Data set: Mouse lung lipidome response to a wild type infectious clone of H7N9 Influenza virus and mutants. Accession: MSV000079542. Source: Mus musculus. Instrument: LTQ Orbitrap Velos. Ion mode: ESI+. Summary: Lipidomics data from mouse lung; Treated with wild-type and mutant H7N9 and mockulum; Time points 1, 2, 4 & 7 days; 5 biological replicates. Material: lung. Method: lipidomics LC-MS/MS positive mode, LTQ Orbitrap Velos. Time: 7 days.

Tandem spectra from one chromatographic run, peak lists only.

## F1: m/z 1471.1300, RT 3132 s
734.650:47 735.646:100 736.637:89 737.627:42 748.703:7 749.660:14 750.632:15 751.650:7 918.718:6 919.797:6 1412.209:7

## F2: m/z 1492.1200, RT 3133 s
734.642:87 746.643:9 748.669:13 756.669:5 757.755:12 758.645:100 772.698:15 917.763:5 941.715:6 1433.255:5

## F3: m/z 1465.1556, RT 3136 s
731.692:58 734.658:71 748.727:9 917.758:100

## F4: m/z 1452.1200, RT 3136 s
716.640:6 717.740:12 718.680:100 732.697:12 734.646:66 735.671:11 736.747:6 748.679:15 917.710:8 1393.202:5

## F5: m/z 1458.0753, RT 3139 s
692.672:100 706.620:24 716.591:17 720.700:11 721.815:44 722.702:63 723.600:55 724.668:22 734.723:38 735.780:98 736.704:32 737.614:93 738.605:24 749.768:16 750.606:18 766.740:43 768.665:15 1399.254:23

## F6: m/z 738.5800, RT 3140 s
124.999:5 184.072:100 185.076:44 186.076:47 187.080:11

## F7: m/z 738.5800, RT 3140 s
184.058:100 185.058:52 186.058:59 187.062:18 679.578:13

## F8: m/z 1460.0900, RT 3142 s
692.704:87 720.760:26 724.703:18 726.739:65 732.850:16 734.634:7 742.730:28 744.672:39 767.804:16 768.721:100 781.762:10 852.882:14 923.840:21 951.194:15 959.813:7 1092.891:55 1277.224:15 1442.375:29

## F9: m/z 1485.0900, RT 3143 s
716.681:11 718.626:15 734.741:55 735.691:49 736.702:22 737.652:21 738.733:12 748.681:22 749.677:38 750.650:100 751.658:82 764.762:11 765.743:8 766.788:13 768.761:8 933.655:8 1118.624:12 1426.187:19

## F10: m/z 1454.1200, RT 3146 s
718.649:27 719.665:53 720.616:100 732.641:4 733.708:5 734.624:97 735.622:27 736.669:17 748.759:15 749.787:7 903.747:4 917.811:8 918.786:7 919.706:4 1395.167:6

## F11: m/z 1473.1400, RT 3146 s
734.709:16 735.704:57 736.677:95 737.686:100 738.756:60 739.685:14 749.757:4 750.756:12 751.690:14 752.871:9 919.783:6 920.811:9 921.857:6 1414.348:6

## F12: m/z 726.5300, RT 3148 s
361.305:17 362.231:39 363.283:21 364.257:67 365.243:100 366.290:56 708.560:30

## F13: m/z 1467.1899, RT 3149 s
326.755:8 731.961:38 732.714:85 733.727:66 734.578:56 735.605:100 736.667:28 748.688:8 859.671:9 918.798:42 919.693:24 1408.350:25

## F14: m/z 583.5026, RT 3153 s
133.025:4 201.156:5 203.117:7 269.218:18 277.236:7 279.243:100 279.951:6 285.243:12 287.255:9 425.518:8 509.590:12 547.639:10 565.539:34

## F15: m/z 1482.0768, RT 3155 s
734.708:58 735.632:54 736.696:37 746.703:30 747.647:69 748.658:100 749.791:10 760.926:5 761.676:6 762.742:12 918.001:5 918.741:4 930.766:4 1114.179:6 1115.540:9 1423.219:9

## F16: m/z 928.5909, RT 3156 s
264.256:57 480.379:24 502.265:26 556.395:94 623.664:34 735.301:20 747.614:55 766.750:88 771.562:32 806.507:40 818.652:29 856.966:54 868.755:35 869.637:24 870.486:43 892.828:63 910.848:100 912.262:40

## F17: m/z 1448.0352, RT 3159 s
716.595:96 730.615:10 734.637:100 748.742:16 917.699:9 1391.193:9

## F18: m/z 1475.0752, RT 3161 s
734.809:27 735.770:48 736.736:57 737.756:83 738.790:100 739.784:75 740.779:33 741.742:16 750.791:13 751.614:10 752.616:10 753.864:7 754.755:7 756.702:16 757.729:7 758.755:6 921.914:6 1416.301:14

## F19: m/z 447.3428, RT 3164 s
85.115:19 99.092:15 141.038:72 148.975:5 289.105:100 307.164:36 431.086:5

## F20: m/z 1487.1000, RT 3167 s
694.825:8 737.959:4 751.920:8 752.772:21 756.791:15 796.006:4 858.693:7 917.593:8 936.188:5 994.112:5 1119.886:11 1120.713:100

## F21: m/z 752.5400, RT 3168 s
183.991:28 268.003:8 361.349:14 362.381:20 363.320:21 364.244:55 365.307:96 366.318:47 387.336:32 388.298:35 389.386:57 390.303:35 391.352:83 392.340:33 478.477:8 611.657:33 693.651:17 734.682:100

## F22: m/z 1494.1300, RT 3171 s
734.658:97 735.641:19 736.716:6 748.643:14 758.670:13 759.673:22 760.657:100 774.688:15 917.723:6 943.745:6 1435.230:7

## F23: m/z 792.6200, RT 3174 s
184.005:25 607.644:6 651.607:100 652.229:5 734.624:43

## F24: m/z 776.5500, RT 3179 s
184.043:5 386.360:6 387.363:16 388.305:100 389.346:36 390.301:45 391.312:21 392.301:10 635.604:68 758.639:26

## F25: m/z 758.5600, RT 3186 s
184.011:44 574.579:13 575.582:9 697.665:9 698.615:100 699.571:80

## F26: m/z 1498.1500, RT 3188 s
184.072:100 185.076:20 186.076:11

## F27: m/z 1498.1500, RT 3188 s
734.665:27 735.678:79 736.666:89 737.677:62 738.782:20 749.753:11 750.794:16 760.670:18 761.678:77 762.690:100 763.692:77 764.665:26 775.730:11 776.738:13 777.669:12 946.876:8 1131.287:12 1439.298:13

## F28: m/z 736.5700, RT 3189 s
184.072:100 185.076:25 186.077:11

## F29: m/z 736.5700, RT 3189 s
184.034:100 185.020:29 186.021:12

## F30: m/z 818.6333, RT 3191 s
184.037:49 478.399:4 633.705:18 677.649:100 758.675:20 759.655:25 760.692:78
